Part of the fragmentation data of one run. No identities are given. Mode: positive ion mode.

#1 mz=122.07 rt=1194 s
54.0346[0.01]
81.0451[0.03]
82.0530[1.00]
83.0608[0.02]
95.0607[0.02]
104.0709[0.02]
122.0714[0.12]

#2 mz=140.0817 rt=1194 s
56.0502[0.17]
57.0455[0.08]
58.0295[0.63]
58.0659[0.09]
59.0610[0.18]
60.0451[0.06]
70.0657[0.08]
72.0451[0.07]
81.0452[0.07]
82.0656[0.08]
83.0609[0.07]
95.0608[0.17]
96.0559[0.07]
97.0763[0.26]
98.0478[0.22]
98.0715[1.00]
99.0556[0.56]
99.0919[0.14]
100.0509[0.06]
100.0759[0.98]
111.0917[0.05]
112.0872[0.06]
121.0760[0.07]
122.0713[0.44]
123.0916[0.07]
138.0662[0.06]
138.1022[0.47]
140.0815[0.79]

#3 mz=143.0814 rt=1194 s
56.0502[0.04]
58.0658[0.03]
59.0611[0.35]
60.0451[0.12]
62.9297[0.02]
70.0658[0.02]
72.0814[0.02]
83.0608[0.04]
84.0448[0.10]
84.0812[0.03]
85.0401[0.31]
85.0765[0.02]
86.0603[0.02]
97.0764[0.03]
98.0716[0.02]
99.0555[0.03]
99.0921[0.03]
100.0509[0.05]
100.0760[0.14]
100.0870[0.08]
101.0712[1.00]
102.0667[0.04]
102.0746[0.05]
103.9558[0.01]
121.9662[0.24]
125.1074[0.03]
141.1020[0.02]
143.0812[0.08]

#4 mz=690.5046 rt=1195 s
55.0550[0.19]
57.0706[0.68]
67.0548[0.47]
69.0705[0.59]
71.0861[0.71]
79.0548[0.09]
81.0703[0.84]
83.0859[0.69]
85.1016[0.52]
93.0702[0.18]
95.0859[1.00]
96.0892[0.09]
97.1015[0.47]
107.0857[0.14]
109.1013[0.52]
111.1170[0.18]
121.1012[0.35]
123.1168[0.28]
135.1166[0.30]
137.1322[0.14]
149.1322[0.13]
185.1283[0.13]
237.2206[0.12]
239.2363[0.07]
280.2632[0.18]
313.2729[0.10]
549.4858[0.16]
550.4892[0.06]

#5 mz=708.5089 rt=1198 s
57.0707[0.06]
59.0497[0.01]
59.0611[0.02]
73.0290[0.05]
184.0726[0.03]
185.1275[0.01]
327.0769[0.02]
383.1396[0.13]
384.1443[0.04]
439.2023[0.50]
440.2055[0.16]
441.2088[0.02]
460.3996[0.01]
472.3988[0.02]
495.2646[1.00]
496.2677[0.41]
497.2704[0.05]
551.3268[0.14]
552.3306[0.06]
607.3901[0.01]

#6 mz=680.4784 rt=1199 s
57.0707[0.05]
81.0699[0.01]
327.0745[0.02]
383.1395[0.12]
384.1428[0.03]
439.2020[0.53]
440.2055[0.14]
495.2646[1.00]
496.2679[0.32]
497.2713[0.02]
551.3273[0.11]
552.3305[0.05]

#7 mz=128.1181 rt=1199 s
56.0502[0.04]
58.0659[0.08]
59.0611[0.39]
60.0451[0.15]
68.0501[0.11]
70.0658[0.64]
71.0691[0.03]
81.0452[0.03]
82.0655[0.05]
83.0608[0.15]
84.0560[0.04]
84.0813[0.11]
85.0401[0.26]
85.0765[0.58]
86.0605[0.07]
86.0717[0.03]
86.0968[0.05]
87.0557[0.22]
87.0921[0.06]
88.0762[0.05]
99.0919[0.03]
109.0762[0.12]
111.0559[0.03]
111.0918[1.00]
112.0948[0.07]
126.0663[0.14]
126.1025[0.24]
128.1181[0.19]

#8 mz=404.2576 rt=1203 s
57.0706[0.04]
67.0549[0.02]
69.0705[0.02]
71.0863[0.02]
79.0547[0.02]
81.0704[0.03]
83.0858[0.03]
93.0704[0.02]
95.0860[0.05]
105.0701[1.00]
106.0734[0.08]
107.0855[0.02]
109.1014[0.05]
119.0855[0.02]
127.1116[0.03]
129.0181[0.02]
133.1010[0.02]
135.1166[0.02]
147.0802[0.06]
159.1163[0.02]
177.1270[0.02]
203.1427[0.19]
204.1458[0.03]
205.1219[0.02]
225.1268[0.04]
281.1891[0.10]
282.1918[0.03]
283.2636[0.03]

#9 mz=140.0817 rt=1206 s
56.0502[0.16]
57.0455[0.09]
58.0295[0.40]
58.0659[0.10]
59.0611[0.15]
60.0450[0.05]
70.0657[0.09]
72.0450[0.06]
81.0455[0.07]
82.0658[0.07]
83.0609[0.08]
95.0607[0.16]
96.0563[0.06]
96.0812[0.06]
97.0764[0.25]
98.0480[0.13]
98.0716[0.89]
99.0557[0.50]
99.0919[0.15]
100.0505[0.05]
100.0760[1.00]
111.0918[0.05]
121.0762[0.07]
122.0713[0.40]
123.0916[0.10]
138.0663[0.06]
138.1023[0.46]
140.0816[0.73]

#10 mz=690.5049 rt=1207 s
55.0550[0.17]
57.0706[0.69]
67.0549[0.44]
69.0705[0.56]
71.0862[0.72]
79.0546[0.10]
81.0704[0.79]
83.0860[0.65]
85.1016[0.48]
93.0703[0.16]
95.0859[1.00]
96.0892[0.07]
97.1015[0.45]
107.0857[0.13]
109.1014[0.49]
111.1170[0.18]
121.1012[0.33]
123.1168[0.29]
135.1166[0.32]
137.1322[0.13]
149.1323[0.12]
185.1278[0.13]
219.2101[0.06]
237.2209[0.10]
280.2625[0.16]
313.2724[0.07]
549.4865[0.15]
550.4907[0.07]

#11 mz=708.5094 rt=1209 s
57.0707[0.05]
59.0611[0.02]
73.0290[0.06]
81.0705[0.01]
95.0860[0.02]
184.0730[0.03]
327.0758[0.03]
383.1395[0.13]
384.1425[0.03]
439.2021[0.50]
440.2055[0.17]
441.2072[0.02]
460.3988[0.01]
472.3984[0.02]
495.2646[1.00]
496.2679[0.41]
497.2710[0.05]
551.3271[0.13]
552.3305[0.06]
607.3932[0.01]

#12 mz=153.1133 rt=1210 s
59.0611[0.11]
68.0500[0.18]
69.0453[0.14]
70.0658[0.34]
71.0610[0.12]
72.0450[0.17]
83.0609[0.19]
85.0764[0.18]
88.0045[0.12]
89.0601[0.16]
94.0656[0.09]
95.0607[0.32]
97.0099[0.12]
97.0764[0.12]
109.0762[0.31]
110.0714[0.79]
111.0555[0.13]
111.0679[0.11]
111.0800[0.26]
111.0918[0.57]
112.0508[0.20]
112.0871[1.00]
113.0709[0.12]
124.0868[0.25]
136.0866[0.37]
151.0860[0.12]
151.0974[0.32]
153.1130[0.79]

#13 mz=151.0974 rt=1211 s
67.0297[0.45]
68.0501[0.30]
69.0454[0.29]
70.0657[0.16]
82.0655[0.12]
83.0609[0.20]
88.0046[0.13]
89.0602[0.55]
95.0608[0.15]
97.0098[0.18]
97.0764[0.12]
107.0604[0.10]
108.0685[0.19]
109.0763[0.56]
110.0715[0.98]
110.0836[0.20]
111.0554[0.09]
111.0680[0.10]
111.0795[0.65]
111.0916[0.26]
112.0873[0.19]
122.0715[0.22]
124.0870[0.39]
133.0757[0.10]
134.0709[0.21]
135.0912[0.10]
149.0815[0.38]
151.0974[1.00]

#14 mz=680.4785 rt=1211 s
57.0707[0.06]
327.0764[0.02]
383.1393[0.13]
384.1421[0.03]
439.2020[0.51]
440.2050[0.15]
495.2644[1.00]
496.2677[0.35]
497.2724[0.02]
551.3267[0.11]
552.3304[0.05]

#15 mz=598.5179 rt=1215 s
56.0502[0.02]
57.0707[0.02]
67.0549[0.04]
69.0705[0.02]
79.0547[0.03]
81.0704[0.04]
82.0655[0.04]
83.0860[0.02]
91.0546[0.02]
93.0703[0.03]
95.0859[0.04]
97.1016[0.01]
105.0700[0.02]
107.0857[0.02]
109.1013[0.02]
119.0855[0.02]
121.1010[0.02]
131.0856[0.01]
133.1010[0.02]
135.1167[0.01]
145.1005[0.01]
264.2677[0.01]
266.2837[0.07]
267.2867[0.01]
278.2835[1.00]
279.2868[0.19]
296.2940[0.11]
297.2974[0.02]

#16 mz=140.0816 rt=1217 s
56.0503[0.17]
57.0454[0.08]
58.0294[0.59]
58.0658[0.08]
59.0611[0.11]
70.0657[0.08]
71.0611[0.06]
72.0449[0.08]
81.0454[0.06]
82.0656[0.07]
83.0610[0.07]
95.0608[0.16]
96.0560[0.07]
96.0809[0.05]
97.0764[0.22]
98.0479[0.22]
98.0716[1.00]
98.0967[0.05]
99.0557[0.56]
99.0920[0.13]
100.0760[0.53]
121.0759[0.07]
122.0713[0.46]
123.0553[0.05]
123.0917[0.08]
138.0658[0.06]
138.1023[0.34]
140.0816[0.73]

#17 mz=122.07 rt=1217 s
54.0346[0.01]
56.0502[0.01]
81.0453[0.04]
82.0530[1.00]
83.0608[0.03]
95.0607[0.02]
104.0708[0.01]
122.0714[0.13]

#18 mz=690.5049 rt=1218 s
55.0550[0.18]
57.0706[0.67]
67.0549[0.47]
69.0705[0.59]
71.0862[0.64]
79.0547[0.09]
81.0704[0.81]
83.0860[0.68]
85.1016[0.47]
93.0702[0.19]
95.0859[1.00]
96.0893[0.07]
97.1015[0.48]
107.0857[0.13]
109.1014[0.53]
111.1170[0.15]
121.1012[0.35]
123.1168[0.28]
135.1166[0.29]
137.1324[0.14]
149.1322[0.11]
185.1283[0.15]
237.2203[0.10]
239.2369[0.06]
280.2624[0.16]
313.2728[0.09]
549.4868[0.18]
550.4907[0.06]

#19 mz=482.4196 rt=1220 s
55.0551[0.02]
57.0706[0.04]
59.0611[0.01]
60.0451[0.43]
67.0549[0.03]
69.0705[0.05]
71.0862[0.03]
81.0704[0.06]
83.0861[0.06]
85.1017[0.02]
88.0397[0.17]
89.0602[0.03]
93.0703[0.01]
95.0859[0.05]
97.1016[0.05]
104.1072[0.05]
105.0701[0.01]
106.0501[1.00]
107.0534[0.03]
107.0860[0.01]
109.1013[0.03]
111.1171[0.02]
121.1015[0.01]
123.1170[0.01]
133.0858[0.01]
135.1165[0.01]
464.4093[0.02]

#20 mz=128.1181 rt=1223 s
56.0503[0.04]
58.0659[0.09]
59.0611[0.48]
60.0451[0.17]
68.0501[0.13]
70.0658[0.56]
72.0814[0.04]
81.0453[0.04]
82.0656[0.04]
83.0609[0.18]
84.0449[0.03]
84.0561[0.05]
84.0812[0.15]
85.0401[0.37]
85.0765[0.55]
86.0605[0.09]
86.0969[0.06]
87.0557[0.34]
87.0921[0.08]
88.0761[0.07]
99.0921[0.03]
109.0763[0.12]
111.0918[1.00]
112.0950[0.07]
126.0663[0.22]
126.0758[0.03]
126.1024[0.24]
128.1181[0.20]

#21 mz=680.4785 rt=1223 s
57.0706[0.05]
95.0857[0.01]
327.0757[0.02]
383.1396[0.13]
384.1426[0.03]
439.2020[0.53]
440.2053[0.15]
495.2644[1.00]
496.2677[0.32]
497.2704[0.02]
551.3273[0.12]
552.3302[0.04]
607.3900[0.01]

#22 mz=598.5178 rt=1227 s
56.0503[0.02]
57.0706[0.01]
67.0549[0.03]
69.0705[0.02]
71.0861[0.01]
79.0548[0.02]
81.0704[0.04]
82.0656[0.04]
83.0860[0.02]
91.0547[0.01]
93.0703[0.03]
95.0859[0.03]
97.1015[0.01]
105.0701[0.02]
107.0858[0.02]
109.1013[0.02]
117.0698[0.01]
119.0858[0.01]
121.1011[0.02]
131.0855[0.01]
135.1168[0.01]
145.1007[0.01]
266.2836[0.06]
267.2867[0.02]
278.2835[1.00]
279.2869[0.20]
296.2939[0.11]
297.2973[0.02]

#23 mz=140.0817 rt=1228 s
56.0503[0.20]
57.0454[0.07]
58.0295[0.52]
58.0658[0.10]
59.0611[0.15]
60.0450[0.06]
70.0657[0.09]
71.0609[0.06]
72.0451[0.06]
81.0451[0.08]
82.0657[0.06]
83.0608[0.09]
95.0608[0.15]
96.0561[0.05]
97.0763[0.23]
98.0478[0.20]
98.0716[1.00]
99.0556[0.57]
99.0920[0.16]
100.0506[0.08]
100.0760[0.87]
111.0915[0.06]
121.0760[0.07]
122.0713[0.46]
123.0915[0.09]
138.0665[0.06]
138.1022[0.44]
140.0815[0.76]

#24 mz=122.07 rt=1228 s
54.0346[0.01]
56.0502[0.01]
68.0501[0.01]
81.0452[0.05]
82.0530[1.00]
83.0607[0.03]
95.0607[0.03]
104.0708[0.01]
122.0714[0.17]

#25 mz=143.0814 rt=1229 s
56.0502[0.04]
58.0658[0.04]
59.0611[0.29]
60.0451[0.10]
62.9298[0.02]
70.0657[0.02]
72.0814[0.01]
83.0609[0.02]
84.0448[0.09]
84.0814[0.02]
85.0401[0.26]
85.0764[0.01]
86.0605[0.01]
95.0608[0.02]
97.0761[0.02]
98.0716[0.02]
99.0558[0.03]
99.0919[0.02]
100.0509[0.05]
100.0761[0.10]
100.0871[0.07]
101.0712[1.00]
102.0667[0.04]
102.0745[0.04]
121.9662[0.22]
125.1072[0.02]
141.1021[0.01]
143.0813[0.07]

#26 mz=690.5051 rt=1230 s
55.0550[0.19]
57.0706[0.66]
67.0548[0.44]
69.0705[0.56]
71.0862[0.68]
79.0546[0.09]
81.0703[0.75]
83.0860[0.61]
85.1016[0.48]
93.0703[0.14]
95.0859[1.00]
96.0892[0.07]
97.1015[0.44]
107.0858[0.13]
109.1013[0.49]
111.1169[0.17]
121.1012[0.36]
123.1169[0.26]
135.1167[0.29]
137.1324[0.13]
149.1322[0.11]
185.1281[0.12]
237.2209[0.12]
239.2359[0.07]
280.2626[0.16]
313.2725[0.08]
549.4870[0.16]
550.4901[0.08]

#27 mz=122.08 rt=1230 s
81.0452[0.03]
82.0530[1.00]
83.0608[0.02]
95.0606[0.02]

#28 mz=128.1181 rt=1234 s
56.0502[0.04]
58.0659[0.08]
59.0611[0.47]
60.0451[0.17]
68.0501[0.11]
70.0658[0.57]
72.0813[0.03]
81.0453[0.04]
82.0656[0.04]
83.0608[0.14]
84.0560[0.05]
84.0812[0.16]
85.0401[0.39]
85.0765[0.59]
86.0605[0.10]
86.0797[0.03]
86.0969[0.07]
87.0557[0.33]
87.0921[0.09]
88.0761[0.06]
99.0920[0.03]
109.0762[0.14]
111.0559[0.04]
111.0918[1.00]
112.0949[0.07]
126.0663[0.23]
126.1025[0.27]
128.1182[0.19]

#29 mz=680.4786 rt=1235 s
57.0707[0.05]
327.0760[0.02]
383.1394[0.13]
384.1423[0.03]
439.2020[0.53]
440.2050[0.14]
495.2645[1.00]
496.2677[0.32]
497.2695[0.02]
551.3275[0.12]
552.3297[0.05]

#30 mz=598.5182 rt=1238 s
56.0502[0.02]
57.0706[0.01]
67.0549[0.03]
69.0705[0.02]
79.0548[0.02]
81.0704[0.04]
82.0656[0.05]
83.0860[0.02]
91.0546[0.01]
93.0703[0.02]
95.0859[0.04]
105.0701[0.01]
107.0858[0.02]
109.1014[0.02]
119.0856[0.01]
121.1012[0.02]
131.0856[0.02]
135.1166[0.01]
145.1013[0.01]
266.2836[0.07]
267.2870[0.01]
278.2836[1.00]
279.2870[0.21]
296.2940[0.11]
297.2973[0.02]

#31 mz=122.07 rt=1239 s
54.0346[0.01]
81.0452[0.05]
82.0530[1.00]
83.0607[0.03]
95.0606[0.02]
104.0709[0.02]
120.0555[0.01]
122.0714[0.16]

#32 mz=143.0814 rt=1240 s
56.0502[0.04]
58.0658[0.05]
59.0611[0.37]
60.0451[0.09]
70.0657[0.02]
72.0814[0.02]
83.0609[0.03]
84.0449[0.09]
84.0813[0.03]
85.0401[0.30]
85.0764[0.02]
86.0605[0.02]
95.0608[0.02]
97.0764[0.03]
98.0717[0.02]
99.0557[0.03]
99.0919[0.03]
100.0509[0.06]
100.0761[0.12]
100.0869[0.07]
101.0712[1.00]
102.0669[0.03]
102.0746[0.04]
121.9662[0.19]
125.0709[0.01]
125.1076[0.03]
141.1019[0.02]
143.0814[0.08]

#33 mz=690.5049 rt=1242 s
55.0550[0.20]
57.0706[0.65]
67.0549[0.47]
69.0705[0.59]
71.0862[0.74]
79.0547[0.12]
81.0704[0.77]
83.0860[0.63]
85.1016[0.46]
93.0703[0.17]
95.0859[1.00]
96.0891[0.08]
97.1015[0.46]
107.0858[0.14]
109.1014[0.50]
111.1170[0.18]
121.1012[0.33]
123.1169[0.25]
135.1167[0.30]
137.1324[0.14]
149.1322[0.12]
185.1285[0.12]
237.2211[0.10]
239.2371[0.08]
280.2630[0.13]
313.2722[0.08]
549.4869[0.15]
550.4885[0.07]

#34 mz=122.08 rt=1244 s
81.0452[0.04]
82.0530[1.00]
83.0608[0.03]
95.0606[0.02]
104.0707[0.01]

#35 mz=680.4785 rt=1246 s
57.0707[0.06]
81.0701[0.01]
95.0857[0.01]
327.0750[0.02]
383.1398[0.14]
384.1435[0.03]
439.2021[0.54]
440.2055[0.14]
495.2647[1.00]
496.2680[0.34]
497.2714[0.01]
551.3273[0.12]
552.3292[0.04]

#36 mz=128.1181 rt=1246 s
56.0503[0.05]
58.0659[0.08]
59.0611[0.67]
60.0451[0.18]
68.0501[0.12]
69.0341[0.05]
70.0658[0.61]
71.0609[0.05]
81.0452[0.05]
82.0655[0.04]
83.0609[0.16]
84.0561[0.05]
84.0812[0.24]
85.0401[0.55]
85.0765[0.62]
86.0604[0.09]
86.0968[0.07]
87.0557[0.36]
87.0921[0.10]
88.0761[0.07]
109.0762[0.13]
111.0553[0.04]
111.0918[1.00]
112.0952[0.07]
126.0662[0.20]
126.0862[0.04]
126.1024[0.25]
128.1181[0.20]

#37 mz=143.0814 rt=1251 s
56.0503[0.03]
58.0659[0.05]
59.0611[0.45]
60.0451[0.09]
72.0814[0.01]
73.0767[0.01]
83.0608[0.03]
84.0449[0.10]
84.0813[0.03]
85.0401[0.36]
85.0764[0.02]
86.0605[0.02]
97.0763[0.02]
98.0714[0.02]
99.0554[0.02]
99.0920[0.02]
100.0509[0.04]
100.0761[0.11]
100.0870[0.06]
101.0712[1.00]
102.0667[0.04]
102.0746[0.04]
103.9557[0.01]
121.9662[0.20]
125.0709[0.01]
125.1072[0.02]
141.1019[0.02]
143.0812[0.07]

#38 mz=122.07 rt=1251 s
56.0503[0.01]
68.0501[0.02]
81.0452[0.05]
82.0530[1.00]
83.0608[0.05]
95.0607[0.04]
104.0707[0.01]
107.0603[0.01]
122.0714[0.17]

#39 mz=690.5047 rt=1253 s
55.0550[0.18]
57.0707[0.66]
67.0549[0.44]
69.0705[0.58]
71.0862[0.72]
79.0548[0.10]
81.0704[0.85]
83.0860[0.65]
85.1016[0.49]
93.0703[0.17]
95.0860[1.00]
96.0893[0.09]
97.1016[0.50]
107.0858[0.14]
109.1014[0.52]
111.1171[0.17]
121.1013[0.34]
123.1169[0.29]
135.1168[0.32]
137.1323[0.16]
149.1324[0.12]
185.1280[0.11]
219.2108[0.07]
237.2210[0.08]
239.2364[0.09]
280.2626[0.17]
313.2728[0.10]
549.4874[0.17]

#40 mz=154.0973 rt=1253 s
59.0611[0.14]
68.0501[0.12]
69.0454[0.11]
70.0658[0.35]
71.0610[0.12]
72.0451[0.16]
72.0814[0.18]
83.0609[0.15]
85.0765[0.15]
95.0608[0.42]
96.0812[0.11]
97.0764[0.15]
98.0479[0.13]
109.0763[0.30]
110.0716[0.51]
111.0556[0.09]
111.0672[0.14]
111.0919[0.50]
112.0509[0.23]
112.0872[1.00]
113.0712[0.14]
113.1075[0.13]
114.1027[0.27]
136.0867[0.39]
139.0738[0.12]
152.0817[0.25]
152.1178[0.30]
154.0972[0.40]

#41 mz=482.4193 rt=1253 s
57.0706[0.04]
59.0611[0.06]
60.0451[0.44]
67.0548[0.04]
69.0706[0.07]
71.0862[0.10]
81.0704[0.10]
83.0860[0.08]
88.0397[0.16]
89.0602[0.06]
95.0859[0.11]
97.1015[0.06]
99.0808[0.07]
104.1072[0.05]
106.0501[1.00]
109.0651[0.04]
109.1014[0.06]
119.0856[0.04]
123.1168[0.04]
161.1323[0.03]
165.1271[0.17]
293.2831[0.04]
373.3457[0.08]
401.3408[0.11]
402.3442[0.05]
419.3520[0.10]
420.3553[0.04]
437.2393[0.04]

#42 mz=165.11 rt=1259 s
83.0609[0.03]
84.0449[0.05]
107.0606[0.03]
124.0870[1.00]
125.0708[0.09]
125.0819[0.02]
125.0904[0.03]
148.0866[0.09]
165.1132[0.12]

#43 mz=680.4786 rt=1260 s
57.0707[0.06]
95.0857[0.01]
327.0760[0.02]
383.1396[0.14]
384.1416[0.03]
439.2021[0.52]
440.2054[0.14]
495.2646[1.00]
496.2678[0.33]
497.2702[0.02]
551.3275[0.11]
552.3312[0.04]

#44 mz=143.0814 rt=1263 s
56.0502[0.03]
58.0659[0.05]
59.0611[0.41]
60.0451[0.09]
70.0658[0.02]
72.0813[0.01]
73.0765[0.02]
83.0609[0.05]
84.0449[0.11]
84.0812[0.03]
85.0401[0.39]
85.0764[0.03]
86.0604[0.03]
97.0763[0.02]
98.0716[0.02]
99.0554[0.02]
99.0920[0.02]
100.0509[0.02]
100.0762[0.08]
100.0872[0.06]
101.0712[1.00]
102.0668[0.05]
102.0746[0.04]
121.9662[0.19]
125.0709[0.02]
125.1071[0.01]
141.1019[0.02]
143.0812[0.09]

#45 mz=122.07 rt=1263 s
54.0346[0.01]
56.0502[0.01]
81.0452[0.05]
82.0530[1.00]
83.0608[0.04]
95.0608[0.03]
104.0709[0.01]
120.0557[0.01]
122.0715[0.16]

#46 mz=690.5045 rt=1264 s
55.0550[0.19]
57.0706[0.67]
67.0549[0.41]
69.0705[0.54]
71.0862[0.70]
79.0547[0.09]
81.0703[0.76]
83.0860[0.65]
85.1016[0.46]
93.0702[0.17]
95.0859[1.00]
96.0890[0.06]
97.1015[0.44]
107.0857[0.12]
109.1013[0.49]
111.1169[0.15]
121.1012[0.36]
123.1168[0.27]
135.1167[0.28]
137.1323[0.13]
149.1322[0.12]
237.2207[0.11]
239.2362[0.06]
280.2628[0.17]
311.2569[0.05]
313.2731[0.10]
549.4863[0.16]
550.4895[0.07]

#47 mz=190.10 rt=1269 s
66.0344[0.04]
106.9048[0.05]
107.0606[0.58]
107.9670[0.05]
108.0559[0.02]
108.0640[0.03]
108.9046[0.04]
109.0760[0.02]
125.0708[0.02]
133.0759[0.04]
147.0527[0.02]
147.9307[0.03]
148.0866[1.00]
149.0237[0.02]
149.0703[0.03]
149.0818[0.09]
149.0927[0.07]
149.9305[0.06]
150.0656[0.04]
150.0771[0.02]
150.1017[0.04]
163.0982[0.02]
172.0862[0.05]
173.0815[0.04]
174.1023[0.03]
188.0931[0.02]
188.1174[0.05]
190.0970[0.49]

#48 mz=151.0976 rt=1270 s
67.0297[0.07]
68.0501[0.06]
69.0453[0.11]
70.0658[0.04]
83.0609[0.07]
89.0601[0.14]
93.0451[0.39]
95.0607[0.03]
109.0763[0.20]
110.0715[0.43]
110.0834[0.06]
111.0554[0.06]
111.0670[0.09]
111.0798[0.10]
111.0918[0.05]
112.0874[0.03]
122.0714[0.03]
123.0918[0.03]
124.0871[0.10]
133.0759[0.06]
134.0711[1.00]
135.0550[0.04]
135.0663[0.06]
135.0747[0.07]
135.0907[0.04]
149.0707[0.05]
149.0822[0.15]
151.0979[0.58]

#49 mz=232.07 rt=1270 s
80.9483[0.01]
82.0655[0.01]
83.0609[0.02]
107.0604[0.02]
107.9670[0.03]
109.0760[0.01]
124.0870[0.06]
125.0708[0.01]
148.0866[0.08]
149.0706[0.03]
149.0820[0.02]
150.0654[0.03]
150.1024[0.01]
172.0869[0.01]
174.1020[0.01]
175.0862[0.02]
189.1133[0.06]
190.0943[0.03]
190.1098[0.02]
191.1285[0.01]
213.1135[0.01]
230.1396[1.00]
232.0691[0.02]

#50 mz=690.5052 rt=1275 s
55.0550[0.18]
57.0707[0.68]
67.0549[0.42]
69.0705[0.58]
71.0862[0.72]
79.0547[0.09]
81.0704[0.83]
83.0860[0.73]
85.1016[0.51]
93.0704[0.17]
95.0859[1.00]
97.1015[0.47]
107.0859[0.14]
109.1014[0.54]
111.1169[0.16]
121.1012[0.33]
123.1168[0.27]
135.1167[0.34]
137.1324[0.15]
149.1322[0.12]
237.2206[0.11]
239.2364[0.06]
280.2630[0.16]
282.2791[0.06]
311.2563[0.05]
313.2734[0.10]
549.4860[0.16]
550.4882[0.08]

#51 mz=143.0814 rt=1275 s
58.0659[0.03]
59.0611[0.22]
60.0451[0.08]
72.0815[0.01]
83.0608[0.02]
84.0448[0.10]
84.0811[0.01]
85.0401[0.43]
86.0603[0.02]
99.0555[0.01]
100.0511[0.01]
100.0760[0.09]
100.0868[0.02]
101.0712[1.00]
102.0668[0.04]
102.0746[0.04]
121.9662[0.11]
125.0710[0.02]
143.0812[0.07]

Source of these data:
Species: Nostoc punctiforme
Acquired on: Q Exactive
Study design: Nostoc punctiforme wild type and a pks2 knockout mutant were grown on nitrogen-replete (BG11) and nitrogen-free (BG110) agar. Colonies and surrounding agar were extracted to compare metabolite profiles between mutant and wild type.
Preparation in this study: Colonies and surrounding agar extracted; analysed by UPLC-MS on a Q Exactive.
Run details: genotype: pks2 knockout; medium: BG110 agar (no nitrogen); strain: ATCC 29133 (PCC 73102); extract: colony and surrounding agar
Dataset: Nostoc punctiforme ATCC 29133
